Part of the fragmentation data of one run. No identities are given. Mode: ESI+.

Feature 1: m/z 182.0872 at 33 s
77.0375:44 84.9604:36 91.0531:59 97.9689:183 119.0512:89 123.0439:117 136.0749:867 137.0790:121 139.9684:42 146.9482:51 147.0461:93 159.9676:138 163.0462:48 165.0551:999

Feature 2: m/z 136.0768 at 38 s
87.0965:54 91.0541:130 106.9867:50 107.0504:119 110.0481:54 117.9341:50 119.0523:173 125.0723:83 134.0581:74 136.0754:999

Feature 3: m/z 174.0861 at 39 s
126.9906:999 128.0188:619 128.9480:595 138.0579:762 138.9502:476 153.9639:500 160.9384:428 174.0826:452

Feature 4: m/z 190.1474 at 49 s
101.0588:46 116.9631:60 125.9860:52 130.0890:62 132.0561:48 152.9494:46 170.9954:105 172.1390:52 173.0165:81 181.0024:52 190.1438:999

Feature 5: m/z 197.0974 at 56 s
83.0521:174 96.0459:999 97.0545:179 101.0608:246 152.0695:102 169.9168:133 170.9400:128 173.0135:195 179.0034:82 188.9639:113 197.0997:937

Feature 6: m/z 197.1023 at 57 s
83.0499:203 96.0459:999 97.0460:256 98.9837:239 101.0607:954 102.0629:239 125.0354:247 150.0954:265 164.0241:265 165.0790:247 168.9266:309 172.9773:141 197.1015:840

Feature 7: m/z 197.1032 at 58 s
83.0503:811 96.0441:999 101.0611:403 156.9667:248 197.1033:325

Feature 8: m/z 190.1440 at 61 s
97.9932:75 104.9851:69 125.9916:166 144.9433:72 144.9814:139 147.9537:85 151.0736:99 163.9785:61 166.0389:96 167.9760:88 168.9764:88 171.0621:61 172.1333:67 190.1456:999

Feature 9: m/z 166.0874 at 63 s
79.0580:104 84.9587:170 114.9502:53 118.9416:49 120.0817:999 125.9870:51 131.0370:53 148.9422:55 166.0865:197

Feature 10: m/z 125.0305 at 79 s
83.0502:53 84.9606:999 102.9708:105 106.9917:47 120.9809:84 125.0293:41

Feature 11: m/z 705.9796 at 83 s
383.4228:96 394.8757:132 417.9120:76 486.4679:86 512.0150:93 515.8123:89 533.5288:89 538.5764:129 602.0237:175 644.0151:999 645.0043:218 660.0121:83 686.2515:89 703.2518:106

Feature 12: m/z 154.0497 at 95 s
106.9955:73 113.9618:68 126.0571:119 139.0343:91 140.0331:61 154.0515:999

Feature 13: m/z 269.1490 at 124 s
100.0527:69 101.0632:102 109.0326:85 131.0730:77 150.0279:88 169.0968:104 181.9652:82 189.1005:82 207.1113:71 251.1227:112 252.0168:74 252.9260:66 253.1201:74 269.1510:999

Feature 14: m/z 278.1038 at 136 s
84.0850:91 149.0241:114 149.0415:85 163.0550:85 171.1374:91 203.0804:85 207.0526:108 214.0863:91 221.9804:111 233.0789:131 234.1163:108 275.1136:91 276.0654:85 276.1133:999

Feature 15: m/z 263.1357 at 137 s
261.1317:999 263.1370:228

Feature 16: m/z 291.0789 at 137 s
107.0510:122 159.0383:161 177.0373:125 177.9935:86 189.0461:88 195.0464:91 221.0674:132 231.0794:135 253.9098:114 272.1148:83 275.1011:101 285.0208:101 289.0934:584 291.0811:999

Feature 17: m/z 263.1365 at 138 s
216.0896:26 261.1317:999 263.1361:362

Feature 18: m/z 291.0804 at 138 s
154.0629:51 159.0113:49 173.0913:52 191.0134:57 197.0521:52 231.0811:140 248.0409:97 251.0949:78 265.0998:54 272.8925:54 288.9839:56 289.0912:999 289.1254:122 291.0810:647

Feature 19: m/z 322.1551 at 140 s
182.0775:97 186.0554:58 199.1746:60 200.0734:87 230.0821:61 265.0995:61 277.0985:74 295.9007:74 303.1398:999 304.1397:175 305.1346:110 320.0854:71 320.1616:67 322.1549:752

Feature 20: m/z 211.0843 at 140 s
83.8908:130 94.0733:54 96.0438:68 126.0662:68 130.0899:64 130.8867:101 139.0385:76 154.0602:130 155.0593:82 168.0498:56 176.9832:72 184.0039:66 195.1207:47 211.0848:999

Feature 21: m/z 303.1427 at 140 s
101.0583:84 119.0447:111 132.9856:87 163.0621:98 199.1743:104 208.1012:84 212.0645:94 240.0229:94 257.1035:104 281.9231:101 284.1736:175 299.0564:104 301.1800:151 303.1412:999

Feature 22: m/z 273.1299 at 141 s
95.0859:195 104.9624:165 163.0905:263 181.9863:165 182.0155:180 196.9826:203 205.0559:173 210.1700:225 215.0881:398 216.0339:285 224.0873:233 230.1218:188 254.1968:210 273.1306:999

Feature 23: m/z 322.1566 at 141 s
89.0613:34 119.0878:44 136.0503:38 164.0725:206 171.1361:36 177.1051:65 182.0789:104 189.1365:34 206.0664:34 300.0497:36 303.1423:999 304.1443:110 305.1460:40 322.1570:156

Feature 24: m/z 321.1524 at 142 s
113.0972:41 129.0229:47 164.0698:141 194.0869:55 222.0773:44 248.0870:47 252.1022:45 256.9861:54 261.1366:55 281.0073:42 294.1862:42 303.1429:627 319.1363:126 321.1526:999

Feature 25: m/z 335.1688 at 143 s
197.1197:69 237.0861:69 257.1005:76 258.1405:82 272.1366:80 276.1382:143 287.1230:74 317.1234:139 318.1146:97 331.0648:93 333.1102:126 333.1648:109 333.1994:86 335.1685:999

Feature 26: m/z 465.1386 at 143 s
159.0078:104 185.0148:113 224.1140:107 230.0676:132 249.9975:89 256.0819:89 261.1649:120 309.1292:101 364.0899:92 400.9800:104 415.7114:95 430.1623:116 438.9857:95 465.1387:999

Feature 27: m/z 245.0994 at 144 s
87.0977:57 128.0637:52 130.0653:57 141.0854:74 153.0664:57 153.1377:55 154.0875:55 156.0920:109 161.0536:68 191.0533:90 198.1100:76 202.2257:63 245.0995:999

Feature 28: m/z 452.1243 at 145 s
118.0845:573 144.0748:524 182.0462:458 212.9900:393 221.1558:376 224.0824:458 275.0858:507 287.1442:376 314.0988:491 355.1351:540 435.1837:409 449.1772:442 450.1343:393 452.1309:999

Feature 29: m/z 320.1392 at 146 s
128.0562:248 157.0347:234 174.0586:191 183.0067:184 201.0203:206 234.7648:297 236.1019:177 256.2362:262 266.8628:191 275.1096:276 278.2192:206 286.1194:177 303.1382:531 320.1394:999

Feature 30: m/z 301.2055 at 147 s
89.0604:222 133.0862:253 177.1128:132 283.1756:999 284.1790:133 285.1802:28

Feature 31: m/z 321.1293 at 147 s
261.1310:56 262.1391:30 319.1357:999 321.1324:268

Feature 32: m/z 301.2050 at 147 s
89.0605:233 133.0867:270 177.1128:158 195.1225:40 239.1485:31 283.1757:999 284.1787:145 285.1792:21

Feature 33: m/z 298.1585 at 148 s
87.0451:45 89.0604:476 103.0397:290 104.0430:27 131.0712:124 133.0866:344 147.0669:38 163.0975:55 165.1145:36 175.0968:75 177.1130:194 239.1490:32 251.1492:63 283.1751:999

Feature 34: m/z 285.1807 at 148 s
89.0606:999 90.0627:177 91.0676:29 133.0865:664 134.0901:96 135.0973:43 177.1123:187 178.1154:165 195.1243:68 196.1245:33 239.1514:37 240.1548:53 266.1659:34 283.1761:260

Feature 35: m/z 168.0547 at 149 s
84.9617:131 102.9702:37 117.0413:36 126.0490:33 130.0514:38 131.0018:29 139.0533:206 146.0414:78 146.1532:42 148.0548:78 151.0718:36 151.0986:75 155.0474:178 168.0554:999

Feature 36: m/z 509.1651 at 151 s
149.0216:46 156.0685:46 172.9410:61 185.0799:48 199.0910:61 227.1109:64 273.1613:54 303.1409:59 325.1622:46 327.2126:51 331.1614:53 415.1941:69 474.5803:54 509.1667:999

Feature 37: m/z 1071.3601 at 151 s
145.0497:431 157.0501:160 189.0733:210 235.0830:727 277.0936:999 278.0899:201 283.1513:213 309.1217:165 327.1111:160 363.1334:239 381.1332:160 387.1308:234 423.1442:171 511.1670:204

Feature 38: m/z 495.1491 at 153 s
137.0611:53 195.1029:59 199.0970:72 237.0097:59 314.1555:57 319.0517:57 375.1988:187 398.1067:72 415.9309:55 445.4643:74 460.0851:70 478.4026:57 479.2247:57 495.1531:999

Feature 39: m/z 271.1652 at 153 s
84.9602:51 92.0504:34 120.0784:35 121.0978:50 124.9920:37 136.0753:103 148.0558:32 178.9500:37 186.0657:32 192.0646:45 218.1108:37 226.0457:73 250.0847:54 271.1660:999

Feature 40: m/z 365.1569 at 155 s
121.0826:27 145.0245:18 165.1047:16 171.1354:16 203.0632:18 233.0717:29 250.8454:17 305.1412:23 306.1624:34 319.1322:35 341.2246:17 363.1635:415 363.2683:15 365.1577:999

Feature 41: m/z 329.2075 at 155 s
89.0604:904 90.0637:66 107.0712:24 133.0864:999 134.0905:92 177.1131:394 178.1165:56 195.1224:22 221.1396:74 239.1488:57 283.1734:65 327.2015:832 329.2041:45

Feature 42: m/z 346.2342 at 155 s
89.0604:426 90.0635:29 133.0864:455 134.0890:39 177.1128:193 178.1170:35 221.1388:61 239.1501:25 283.1757:43 327.2015:999 328.2050:317 329.2084:49 344.2289:56

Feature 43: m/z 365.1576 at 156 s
305.1581:121 306.1607:22 363.1626:999 365.1579:142

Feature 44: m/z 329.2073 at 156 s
89.0603:897 90.0640:53 91.0763:21 133.0864:999 134.0891:100 177.1124:454 178.1151:62 221.1385:89 239.1503:59 283.1748:93 327.2012:834 329.2073:59

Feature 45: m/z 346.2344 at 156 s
89.0602:375 133.0865:429 134.0897:36 177.1124:171 183.0775:26 221.1383:57 239.1476:38 283.1773:41 327.2015:999 328.2040:343 329.2084:70 344.2268:69

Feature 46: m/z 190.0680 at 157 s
76.9435:75 104.0302:38 115.9738:38 126.0421:98 132.9537:40 135.0504:38 139.0532:258 152.0671:87 160.9864:33 161.0663:420 168.0532:41 171.1032:41 177.0119:44 190.0684:999

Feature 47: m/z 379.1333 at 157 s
177.0457:26 177.1115:30 181.9672:31 183.0765:33 233.0719:36 251.0791:48 261.1321:110 319.1396:243 320.1495:34 321.1144:33 335.1382:38 339.2113:42 377.1412:999 379.1328:899

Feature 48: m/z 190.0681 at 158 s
89.0597:44 109.0675:55 110.0302:38 126.0475:54 139.0524:201 143.0872:43 148.0580:43 161.0655:452 163.0307:82 168.0742:43 169.0508:105 180.0354:57 181.0435:41 190.0681:999

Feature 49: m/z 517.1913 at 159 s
210.0872:76 246.0788:87 249.0841:93 270.1542:134 332.0865:76 342.1364:87 394.1504:85 437.2370:999 437.8846:96 438.2464:186 439.2385:191 452.2223:82 470.3064:93 515.1969:126

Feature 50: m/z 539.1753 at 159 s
129.0733:40 233.2241:71 239.0329:63 372.9933:51 403.2484:46 410.2024:38 419.2231:130 420.2264:41 434.7301:40 460.2021:54 467.2853:67 537.2021:55 537.2626:38 539.1743:999

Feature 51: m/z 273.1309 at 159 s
79.0541:90 85.0767:87 108.0444:102 115.0959:69 127.1272:117 180.9134:72 212.9465:63 215.0802:63 221.0177:96 229.0906:63 251.0511:99 255.1205:96 271.2198:102 273.1331:999

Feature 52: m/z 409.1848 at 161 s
116.0671:14 137.1078:16 140.1128:22 166.0060:22 169.0178:16 199.0937:15 226.9188:15 259.1108:19 319.1406:31 363.1590:16 370.0161:16 389.8503:18 407.1897:634 409.1837:999

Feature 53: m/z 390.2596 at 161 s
89.0604:399 90.0643:24 133.0862:355 134.0898:23 177.1128:181 205.0927:24 221.1390:51 265.1646:27 283.1739:33 327.2041:34 371.2272:999 372.2319:196 373.2328:34 388.2541:161

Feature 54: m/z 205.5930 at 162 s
119.0021:54 139.0526:240 145.0202:167 148.0566:97 152.0603:39 161.0666:765 162.0643:44 163.0276:176 174.0832:60 181.0372:39 183.0788:999 183.2309:49 184.0872:61 189.0439:181

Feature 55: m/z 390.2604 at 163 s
89.0604:349 133.0866:357 134.0899:30 177.1122:187 178.1167:22 221.1382:62 265.1656:25 283.1749:38 327.2003:36 371.2274:999 372.2318:227 373.2318:38 388.2540:181

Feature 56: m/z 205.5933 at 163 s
95.0882:66 116.0303:57 126.0450:262 132.0590:53 139.0519:250 145.0180:353 148.0586:116 160.0574:64 161.0666:439 162.0667:96 163.0278:416 183.0780:999 184.0800:111 189.0401:239

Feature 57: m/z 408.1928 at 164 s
349.1830:580 350.1864:95 408.1926:999

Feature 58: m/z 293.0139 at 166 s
99.0458:75 103.0795:53 119.0837:117 145.1031:79 166.9969:55 189.1336:57 190.0190:66 191.0727:64 197.0093:110 248.1086:66 253.0011:57 291.1218:64 291.1519:81 293.0171:999

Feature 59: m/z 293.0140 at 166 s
95.0673:46 124.9923:53 145.0147:53 159.0681:57 165.0907:44 168.0639:74 175.0012:65 222.1451:57 229.9555:59 249.0747:76 273.0432:55 276.1253:49 291.1046:80 293.0149:999

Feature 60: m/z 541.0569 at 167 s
156.0115:449 157.0210:25 271.0317:999 272.0355:115 273.0272:93

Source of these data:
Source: Homo sapiens
Acquired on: maXis impact HD
Material: stool (fecal swab)
Method: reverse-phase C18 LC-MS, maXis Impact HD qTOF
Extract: 90% ethanol-water
Title: American Gut Phase 1 - Metabolomics
Keywords: human, stool, fecal, metabolome
Repository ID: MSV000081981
